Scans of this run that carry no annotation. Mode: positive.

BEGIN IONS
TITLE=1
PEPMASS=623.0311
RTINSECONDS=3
287.947 5
289.945 6
331.950 12
351.962 10
373.968 5
393.970 25
411.984 5
413.976 17
415.975 18
455.989 21
457.980 7
475.998 30
477.987 42
478.990 6
540.005 100
541.010 12
558.019 36
623.033 95
END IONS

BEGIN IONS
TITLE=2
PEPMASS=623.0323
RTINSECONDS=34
287.943 5
289.944 9
331.953 15
333.942 5
351.963 8
353.952 8
393.967 23
413.974 14
415.975 13
455.985 14
457.986 5
475.994 23
477.990 41
478.981 5
540.006 94
541.011 13
558.020 36
623.031 100
END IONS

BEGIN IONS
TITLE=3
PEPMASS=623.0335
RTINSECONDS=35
289.944 10
290.926 7
291.938 6
331.953 18
351.963 9
353.957 7
373.963 9
393.973 29
395.965 7
413.976 16
415.976 12
455.988 21
475.993 27
477.989 42
540.005 98
541.008 12
558.020 39
623.034 100
END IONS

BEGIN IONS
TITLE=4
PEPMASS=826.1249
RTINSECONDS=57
146.059 3
188.070 48
189.076 7
205.096 15
621.937 10
622.030 100
623.027 12
END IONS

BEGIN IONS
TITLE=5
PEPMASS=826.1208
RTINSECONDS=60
144.083 3
146.063 5
188.070 62
189.077 7
190.079 4
205.047 3
205.096 15
478.000 4
540.016 4
622.028 100
623.035 14
623.994 3
END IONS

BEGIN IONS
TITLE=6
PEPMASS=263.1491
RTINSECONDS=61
95.059 26
107.052 8
113.084 6
113.109 5
122.072 32
123.069 6
124.086 10
133.043 6
141.104 27
150.065 24
176.075 5
179.098 5
190.128 6
207.090 5
218.117 6
235.154 10
246.113 6
263.150 100
END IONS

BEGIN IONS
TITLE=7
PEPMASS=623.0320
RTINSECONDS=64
125.992 6
287.948 6
289.946 8
331.953 15
333.946 6
351.958 12
393.969 20
413.979 13
415.975 14
455.987 21
457.979 7
475.994 24
477.988 38
478.990 6
540.005 100
541.006 11
558.016 35
623.033 96
END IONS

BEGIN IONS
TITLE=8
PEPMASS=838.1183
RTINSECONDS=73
144.081 32
217.096 38
218.104 5
219.100 4
621.881 4
622.025 100
622.953 4
623.030 18
624.030 3
END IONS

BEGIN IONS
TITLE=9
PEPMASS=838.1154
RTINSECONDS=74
144.080 30
145.086 3
217.098 29
218.101 6
622.028 100
623.033 9
624.043 4
END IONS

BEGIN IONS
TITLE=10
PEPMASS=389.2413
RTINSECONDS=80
144.083 11
164.107 14
177.074 10
177.092 12
185.161 11
186.089 13
192.063 13
197.129 12
212.126 13
213.125 10
230.139 100
231.138 16
248.152 9
307.127 11
307.168 18
327.077 19
355.162 10
355.185 9
END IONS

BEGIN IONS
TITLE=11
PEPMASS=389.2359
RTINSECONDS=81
98.095 16
127.090 8
144.079 14
144.101 9
164.106 12
170.073 11
177.092 18
185.163 18
192.066 14
197.130 10
212.103 10
212.129 18
213.089 13
216.122 9
230.138 100
231.150 19
307.165 18
355.182 21
END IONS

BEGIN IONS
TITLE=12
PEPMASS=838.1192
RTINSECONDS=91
144.079 30
145.084 3
217.097 33
218.102 5
621.892 4
622.029 100
623.032 13
END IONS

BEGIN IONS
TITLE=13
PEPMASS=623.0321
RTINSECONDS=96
289.941 8
290.926 7
329.956 6
331.952 13
333.950 6
351.963 11
393.971 25
395.966 8
413.976 16
415.973 14
455.986 24
457.977 6
475.991 20
477.988 42
540.007 100
541.014 11
558.017 39
623.032 89
END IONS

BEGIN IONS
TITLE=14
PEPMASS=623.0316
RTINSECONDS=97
287.948 6
289.943 8
290.930 7
311.949 5
331.953 10
351.962 9
393.968 22
413.977 15
415.969 12
455.984 19
457.983 6
475.994 21
477.990 42
478.980 5
540.005 100
541.009 13
558.017 36
623.032 92
END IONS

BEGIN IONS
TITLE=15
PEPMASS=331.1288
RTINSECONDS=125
95.063 3
141.103 3
142.126 3
158.062 3
168.064 8
169.074 100
170.065 7
170.080 11
173.131 5
187.143 13
197.125 4
241.097 14
331.129 56
END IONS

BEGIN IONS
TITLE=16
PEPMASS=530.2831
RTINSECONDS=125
116.068 9
152.082 7
157.134 31
181.098 7
185.124 16
194.113 6
199.034 6
212.102 8
227.078 6
245.112 100
246.114 16
250.084 8
268.168 7
281.101 8
318.112 6
331.165 6
346.157 7
420.088 6
END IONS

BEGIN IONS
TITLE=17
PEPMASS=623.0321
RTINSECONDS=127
287.949 6
289.943 9
331.952 13
351.960 11
353.954 6
393.970 22
413.975 17
415.971 17
455.988 24
457.985 9
475.992 28
477.988 47
478.981 7
540.005 100
541.009 15
558.016 41
559.029 6
623.032 97
END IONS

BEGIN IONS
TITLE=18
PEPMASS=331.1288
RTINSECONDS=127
105.034 3
121.067 3
138.053 3
153.069 3
156.106 5
158.036 3
168.035 4
168.065 3
169.002 3
169.031 4
169.075 100
170.082 6
185.104 3
187.142 16
241.097 34
242.095 3
285.123 5
331.127 73
END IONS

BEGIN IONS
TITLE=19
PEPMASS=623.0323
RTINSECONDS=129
289.943 6
331.953 13
351.963 8
373.965 6
393.969 19
395.964 5
413.976 14
415.969 13
455.987 20
457.983 8
475.997 20
477.990 38
478.990 5
540.006 100
541.010 15
558.018 34
559.022 5
623.031 99
END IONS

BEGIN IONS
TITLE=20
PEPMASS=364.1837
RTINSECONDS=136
103.058 7
110.073 7
116.072 22
120.081 91
121.084 15
159.089 8
165.084 8
172.064 6
176.109 100
177.111 7
181.082 10
185.069 7
186.097 21
206.121 8
215.059 8
217.124 16
221.126 17
227.100 9
END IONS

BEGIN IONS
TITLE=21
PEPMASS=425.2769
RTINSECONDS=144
116.069 19
124.061 7
183.154 7
185.116 7
185.166 25
213.121 100
214.116 13
215.134 10
216.106 11
242.150 12
259.017 7
264.120 26
266.131 9
279.118 13
341.154 8
389.126 10
391.109 7
393.149 7
END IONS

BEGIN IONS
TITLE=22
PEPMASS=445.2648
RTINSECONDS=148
155.080 16
156.082 10
169.072 32
173.086 9
186.100 8
187.144 23
199.129 9
199.180 100
200.098 17
200.181 20
201.085 88
215.140 20
217.077 8
218.116 9
219.102 13
227.177 13
243.134 16
279.080 9
END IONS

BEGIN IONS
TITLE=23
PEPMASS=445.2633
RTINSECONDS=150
155.079 8
156.067 4
169.075 30
183.076 5
187.147 8
199.179 82
200.102 6
200.185 7
201.086 100
202.093 11
204.048 4
215.136 14
217.086 5
219.097 10
227.169 19
228.179 4
243.128 12
279.089 5
END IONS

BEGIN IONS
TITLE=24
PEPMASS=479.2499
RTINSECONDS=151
110.069 14
116.069 35
136.075 100
148.074 7
157.047 6
164.099 7
173.127 7
183.107 17
192.099 7
201.121 14
208.102 12
213.123 15
230.138 9
237.119 23
249.159 7
279.131 9
303.144 8
477.175 7
END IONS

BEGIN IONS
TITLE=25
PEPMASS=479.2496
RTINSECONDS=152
110.066 5
116.069 14
136.076 100
137.077 6
169.077 6
173.105 7
173.129 17
183.114 19
201.125 10
213.126 11
216.124 6
233.096 6
235.111 6
237.119 11
247.118 7
262.117 5
279.130 27
346.174 8
END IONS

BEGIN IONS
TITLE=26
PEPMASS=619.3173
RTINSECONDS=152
215.139 12
289.942 5
293.151 6
331.952 8
351.960 7
353.958 7
393.970 20
395.970 5
413.978 14
415.970 14
455.989 18
457.987 8
475.991 25
477.991 46
478.985 6
540.005 100
541.004 8
558.018 32
END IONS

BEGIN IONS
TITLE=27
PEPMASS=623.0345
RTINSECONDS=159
245.938 6
289.941 8
331.958 13
351.957 8
353.956 5
393.968 25
395.967 6
413.977 13
415.970 14
455.991 23
457.984 7
475.993 25
477.991 42
478.987 6
540.006 100
541.012 14
558.020 36
623.034 94
END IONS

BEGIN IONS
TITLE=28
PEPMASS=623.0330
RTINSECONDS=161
289.944 8
290.926 6
291.938 6
329.956 6
331.954 12
351.957 11
353.953 6
393.971 24
413.975 16
415.972 14
455.987 20
457.981 8
475.992 25
477.993 39
540.007 100
541.008 14
558.018 32
623.031 89
END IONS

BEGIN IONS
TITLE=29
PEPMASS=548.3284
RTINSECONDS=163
116.071 3
141.101 4
142.124 5
143.122 4
159.077 4
169.138 4
185.087 4
187.143 100
188.146 6
203.100 7
215.138 75
216.141 5
221.108 17
298.176 3
316.190 6
328.220 6
334.191 3
381.209 5
END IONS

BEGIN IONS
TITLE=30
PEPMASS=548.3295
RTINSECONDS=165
101.069 4
120.064 3
142.122 5
185.091 5
187.144 100
188.147 11
199.182 3
201.120 4
203.102 9
215.137 88
216.141 9
217.080 3
221.115 12
227.168 3
231.098 3
298.177 4
328.216 8
381.213 4
END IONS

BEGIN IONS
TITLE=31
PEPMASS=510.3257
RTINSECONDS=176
116.070 16
120.076 8
136.071 10
141.100 10
169.101 17
169.131 11
194.118 7
197.128 18
199.179 21
213.124 100
227.175 18
228.133 7
230.141 7
255.147 7
265.154 10
278.198 7
416.214 12
508.244 7
END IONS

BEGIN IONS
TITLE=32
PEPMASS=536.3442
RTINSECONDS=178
116.068 12
126.054 11
144.078 6
187.112 6
195.106 18
199.179 9
209.130 8
211.148 9
213.121 100
214.122 16
217.081 6
227.100 7
227.179 10
230.136 8
261.138 6
310.179 59
311.174 20
359.198 10
END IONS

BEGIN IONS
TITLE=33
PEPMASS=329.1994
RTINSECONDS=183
116.073 15
131.118 27
155.112 21
183.114 13
183.185 10
197.129 11
200.137 15
208.093 11
214.150 13
215.133 11
221.141 10
225.127 21
227.147 11
228.131 11
233.038 18
242.149 100
243.152 11
327.079 24
END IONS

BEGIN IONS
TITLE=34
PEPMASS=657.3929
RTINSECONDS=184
131.109 14
197.129 17
199.103 12
200.138 12
211.113 15
214.152 16
225.126 19
228.135 57
229.142 8
242.152 100
243.156 10
299.162 12
300.139 10
310.212 8
317.170 8
341.218 9
469.272 9
654.328 8
END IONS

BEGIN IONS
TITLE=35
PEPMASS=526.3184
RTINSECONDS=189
110.070 17
116.072 27
120.081 22
136.079 12
173.126 31
183.150 100
199.106 11
201.126 25
211.142 78
213.122 10
229.156 31
237.091 13
237.124 21
263.137 12
281.143 11
298.179 23
312.182 11
326.200 21
END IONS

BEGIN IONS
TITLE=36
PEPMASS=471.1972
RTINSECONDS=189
110.070 21
116.067 21
120.080 13
184.077 14
185.125 20
187.107 16
197.133 12
199.099 12
199.179 24
201.071 13
201.120 20
213.126 85
214.159 19
227.169 17
242.143 24
243.141 12
260.122 12
471.195 100
END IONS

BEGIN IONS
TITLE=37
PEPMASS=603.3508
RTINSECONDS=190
164.108 11
196.133 14
212.131 48
215.137 100
216.130 14
229.156 17
230.136 93
248.151 29
277.192 26
278.190 13
293.181 12
307.187 18
307.206 18
311.198 12
321.182 11
325.209 27
335.200 20
343.221 19
END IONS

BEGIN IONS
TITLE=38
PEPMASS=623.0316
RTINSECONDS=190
274.117 6
287.947 6
289.941 9
311.949 6
331.954 14
351.960 12
353.959 6
393.971 26
413.977 15
415.975 13
455.989 27
475.993 28
477.990 39
478.990 6
540.007 100
541.010 14
558.019 34
623.032 92
END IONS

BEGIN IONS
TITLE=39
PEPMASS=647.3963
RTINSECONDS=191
175.109 13
185.091 8
187.143 83
188.146 11
201.125 7
203.103 29
215.140 100
216.139 9
219.133 23
220.135 8
258.140 6
284.163 11
298.177 8
302.172 8
320.187 14
328.223 16
429.265 7
512.309 7
END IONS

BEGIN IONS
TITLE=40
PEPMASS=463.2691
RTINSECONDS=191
101.073 8
143.117 21
171.111 12
173.127 8
183.142 10
199.105 9
212.101 35
213.092 7
217.118 100
218.118 8
230.114 14
265.134 7
299.170 12
311.166 10
329.186 11
382.203 16
400.208 9
431.193 11
END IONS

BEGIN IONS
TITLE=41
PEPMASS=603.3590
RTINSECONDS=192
194.116 28
201.091 17
212.130 19
213.119 17
215.140 100
216.145 17
229.155 15
230.138 91
234.129 17
248.152 42
277.195 34
278.193 16
293.190 19
305.181 17
307.198 22
325.209 37
335.187 21
353.206 20
END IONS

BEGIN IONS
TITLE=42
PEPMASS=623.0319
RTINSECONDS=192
287.944 6
289.944 9
290.930 6
329.957 6
331.954 11
333.950 5
351.962 9
393.968 21
413.977 17
415.969 13
455.985 20
457.983 7
475.991 27
477.988 39
540.006 100
541.008 13
558.017 30
623.034 82
END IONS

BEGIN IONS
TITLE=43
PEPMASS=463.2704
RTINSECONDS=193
120.084 17
143.119 19
156.076 14
173.129 18
195.074 19
199.112 20
212.106 48
213.117 17
217.117 100
218.124 20
221.116 14
230.116 20
249.166 13
299.168 27
311.173 19
351.174 16
382.218 17
400.222 22
END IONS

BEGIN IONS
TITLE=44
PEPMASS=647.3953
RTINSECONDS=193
102.052 12
120.081 22
175.102 15
185.093 17
187.145 62
197.132 16
203.104 25
215.094 10
215.138 100
216.131 10
219.137 20
221.124 11
221.146 9
229.141 10
255.132 11
258.140 9
320.168 13
328.223 13
END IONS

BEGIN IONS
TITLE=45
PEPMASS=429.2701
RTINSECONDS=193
110.072 14
116.070 100
117.070 12
144.079 15
155.117 16
162.087 15
171.087 14
173.093 12
173.128 90
174.127 12
183.111 44
184.117 11
201.121 65
202.125 10
209.137 10
229.152 26
268.197 13
296.192 14
END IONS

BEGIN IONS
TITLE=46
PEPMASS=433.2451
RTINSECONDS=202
98.061 10
116.070 19
120.080 84
132.077 13
141.102 10
156.068 10
158.066 13
159.090 8
162.086 10
177.103 100
178.109 10
184.093 9
185.070 10
185.095 11
187.084 8
205.088 22
215.145 12
401.179 12
END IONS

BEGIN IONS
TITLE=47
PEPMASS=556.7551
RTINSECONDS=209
106.051 15
110.073 16
120.082 14
136.078 30
192.103 22
213.116 18
215.133 20
235.113 35
237.122 100
238.130 23
245.117 11
265.116 32
285.135 14
291.082 95
302.140 12
328.184 24
400.168 23
497.227 17
END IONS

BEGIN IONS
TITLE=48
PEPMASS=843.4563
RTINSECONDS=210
116.070 23
167.080 25
183.150 40
185.093 18
207.115 20
211.143 100
229.153 14
235.109 15
238.151 12
266.149 47
284.154 22
326.202 75
327.214 20
355.190 14
401.186 20
500.246 31
518.264 24
609.352 20
END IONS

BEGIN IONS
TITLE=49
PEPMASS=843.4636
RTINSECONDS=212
116.073 17
167.085 30
183.146 43
185.090 23
207.116 17
211.144 100
212.146 23
229.156 18
238.159 15
256.169 17
266.146 85
284.161 23
326.209 87
401.183 24
490.273 15
494.302 15
500.245 30
518.257 16
END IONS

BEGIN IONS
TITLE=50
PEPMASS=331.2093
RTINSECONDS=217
102.090 6
104.109 5
121.065 8
155.083 6
175.127 5
191.060 6
202.110 6
210.065 5
227.086 7
227.127 15
238.085 6
241.097 7
245.129 6
255.114 30
256.119 9
273.125 7
283.108 6
331.208 100
END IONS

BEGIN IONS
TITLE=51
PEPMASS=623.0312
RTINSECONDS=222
125.992 6
269.939 5
287.945 6
289.942 7
331.955 16
351.957 11
393.971 24
413.976 17
415.974 14
455.986 23
457.982 6
475.995 24
477.991 46
540.007 100
541.010 11
558.016 34
559.027 5
623.034 84
END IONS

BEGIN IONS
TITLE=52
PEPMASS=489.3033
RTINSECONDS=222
112.085 17
116.071 61
120.079 98
158.093 21
169.166 45
175.120 38
197.165 46
199.138 17
199.181 57
225.161 16
229.153 87
233.164 100
261.108 20
261.163 33
263.138 19
358.172 19
453.176 36
487.350 21
END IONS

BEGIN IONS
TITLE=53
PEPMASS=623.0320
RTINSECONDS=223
289.946 10
331.953 11
351.963 10
353.959 5
373.961 5
393.971 24
395.969 7
413.974 19
415.969 14
455.985 18
457.980 7
475.993 20
477.989 34
478.984 6
540.007 100
541.009 15
558.015 32
623.033 92
END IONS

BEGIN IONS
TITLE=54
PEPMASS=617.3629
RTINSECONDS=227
120.079 25
157.133 45
177.104 27
185.130 64
205.087 26
211.181 24
229.152 28
239.172 30
242.153 74
318.177 47
361.219 33
389.225 50
390.216 24
455.991 34
476.004 26
477.984 42
540.007 100
558.023 28
END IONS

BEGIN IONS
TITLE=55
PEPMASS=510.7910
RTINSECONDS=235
136.073 45
158.058 16
175.087 63
185.070 21
185.160 26
199.180 85
211.139 17
213.162 23
227.175 100
228.176 21
272.137 23
300.134 61
304.123 35
322.138 21
340.257 33
376.224 25
401.167 19
419.193 30
END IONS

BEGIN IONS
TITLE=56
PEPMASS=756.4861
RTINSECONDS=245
199.180 82
227.175 55
228.176 13
229.119 12
245.184 10
258.146 14
267.241 15
284.200 11
286.140 58
371.226 37
381.211 9
399.221 100
400.205 10
400.232 14
484.311 36
512.307 32
513.303 18
625.369 10
END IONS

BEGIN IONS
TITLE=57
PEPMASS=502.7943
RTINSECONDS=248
120.065 15
130.066 24
136.076 26
159.091 63
185.167 15
199.180 88
213.161 19
227.175 100
228.179 18
256.143 48
263.138 14
284.139 43
289.118 17
306.145 14
340.258 30
376.224 12
385.184 14
403.196 19
END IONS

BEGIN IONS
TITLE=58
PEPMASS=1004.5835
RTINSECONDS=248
227.175 29
256.141 9
284.139 26
340.259 41
376.222 15
403.196 100
404.200 23
439.327 31
440.330 9
489.307 26
490.311 9
503.322 9
566.260 34
567.263 13
574.395 10
602.389 25
603.392 9
1004.584 11
END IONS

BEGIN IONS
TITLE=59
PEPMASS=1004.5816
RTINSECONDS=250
227.175 43
284.135 29
306.144 13
326.244 9
340.259 44
341.255 10
376.223 21
385.190 12
403.195 100
404.201 28
411.331 11
439.326 34
440.330 10
489.303 28
503.320 13
566.257 33
602.387 24
1004.572 10
END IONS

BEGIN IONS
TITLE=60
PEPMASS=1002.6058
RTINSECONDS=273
464.281 100
465.285 31
466.282 9
482.292 15
483.296 5
END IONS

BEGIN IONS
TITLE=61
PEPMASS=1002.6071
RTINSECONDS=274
464.281 100
465.285 32
466.282 9
482.292 14
483.296 5
500.303 3
END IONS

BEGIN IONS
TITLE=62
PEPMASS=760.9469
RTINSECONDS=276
148.003 4
339.267 3
464.281 100
465.285 27
466.286 8
482.292 13
486.264 24
487.266 7
504.273 31
505.277 10
506.277 3
522.286 58
523.291 19
524.287 7
END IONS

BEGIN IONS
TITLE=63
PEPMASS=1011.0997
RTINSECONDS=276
464.282 89
465.284 24
466.281 9
482.293 43
483.297 11
484.293 6
486.269 4
500.302 15
501.308 4
504.276 9
505.275 3
522.284 100
523.288 31
524.285 8
999.599 10
1000.607 6
END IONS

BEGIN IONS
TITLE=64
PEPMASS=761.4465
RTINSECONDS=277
148.001 3
339.266 4
464.282 100
465.282 35
466.290 8
482.293 15
483.294 5
486.266 28
487.270 7
488.270 4
504.277 24
505.279 9
506.281 3
522.285 60
523.285 20
524.288 7
END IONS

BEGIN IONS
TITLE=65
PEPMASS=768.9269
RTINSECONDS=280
208.061 3
339.263 7
464.283 100
465.287 24
466.289 8
467.294 3
482.294 9
486.268 11
487.248 3
502.177 4
502.227 9
504.278 13
505.282 4
522.287 31
523.279 5
524.284 4
544.267 5
END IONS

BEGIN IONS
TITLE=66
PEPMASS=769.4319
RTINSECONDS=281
126.025 4
339.272 6
464.193 9
464.282 100
465.280 27
466.274 13
482.291 7
483.282 4
486.267 17
487.255 4
502.229 7
503.240 4
504.277 19
505.275 9
522.290 50
523.288 15
524.279 4
544.250 5
END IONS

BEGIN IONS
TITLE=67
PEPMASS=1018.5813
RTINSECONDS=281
464.280 68
465.283 17
466.278 7
482.295 26
483.297 7
484.278 3
486.267 3
500.304 11
501.306 4
504.271 8
505.290 4
522.149 3
522.285 100
523.290 23
524.283 4
544.273 6
999.594 4
END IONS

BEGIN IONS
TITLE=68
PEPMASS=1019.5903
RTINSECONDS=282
464.283 56
465.288 19
466.279 4
482.290 24
483.293 8
486.263 4
500.298 8
501.311 3
504.271 10
505.280 3
522.286 100
523.291 27
524.294 6
544.267 6
999.588 4
1001.534 3
END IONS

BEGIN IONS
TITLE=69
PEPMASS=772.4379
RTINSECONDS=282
215.179 7
274.270 7
339.266 7
464.283 100
465.285 44
466.282 11
482.292 11
486.265 42
487.267 17
502.230 9
504.277 51
505.266 18
506.286 8
522.163 6
522.283 99
523.294 29
524.279 13
544.268 20
END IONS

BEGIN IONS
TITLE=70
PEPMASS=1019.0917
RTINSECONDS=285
464.285 37
465.284 16
466.296 3
482.291 11
483.297 4
486.263 4
500.303 8
504.272 9
505.287 4
522.180 4
522.284 100
523.293 21
524.286 7
544.267 5
999.612 4
END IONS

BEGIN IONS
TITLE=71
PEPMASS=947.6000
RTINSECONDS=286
161.120 6
343.146 4
430.264 4
464.197 11
464.283 100
465.185 4
465.289 27
466.271 9
467.279 5
482.314 4
486.256 7
500.300 5
504.278 13
522.289 15
523.274 4
544.265 12
621.989 5
622.030 14
END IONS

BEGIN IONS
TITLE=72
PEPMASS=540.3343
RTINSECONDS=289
126.020 20
147.110 11
159.114 17
184.074 45
185.076 17
187.146 14
189.163 15
201.164 12
236.057 12
250.112 10
255.211 11
283.251 11
328.148 9
502.241 10
505.315 10
520.227 26
538.129 12
538.251 100
END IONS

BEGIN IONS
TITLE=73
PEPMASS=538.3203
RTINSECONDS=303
104.106 11
107.078 5
126.020 17
149.125 6
184.071 100
185.080 5
185.135 5
189.161 6
201.163 9
215.182 5
236.062 15
321.236 6
321.263 5
379.294 6
397.307 6
502.298 9
503.295 5
520.340 14
END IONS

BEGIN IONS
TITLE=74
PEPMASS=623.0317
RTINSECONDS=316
125.993 5
269.940 6
289.946 9
329.957 5
331.953 14
351.965 9
393.973 25
413.970 15
415.972 17
455.988 21
457.980 7
475.991 23
477.989 47
478.988 8
540.004 100
541.009 13
558.021 39
623.034 93
END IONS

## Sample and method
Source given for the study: animalia
Acquired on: maXis
Preparation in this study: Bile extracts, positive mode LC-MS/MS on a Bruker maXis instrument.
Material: bile
Method: positive mode LC-MS/MS, maXis
Project: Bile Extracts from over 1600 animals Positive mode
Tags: Bile Acids, Animals, Bile Salts
Repository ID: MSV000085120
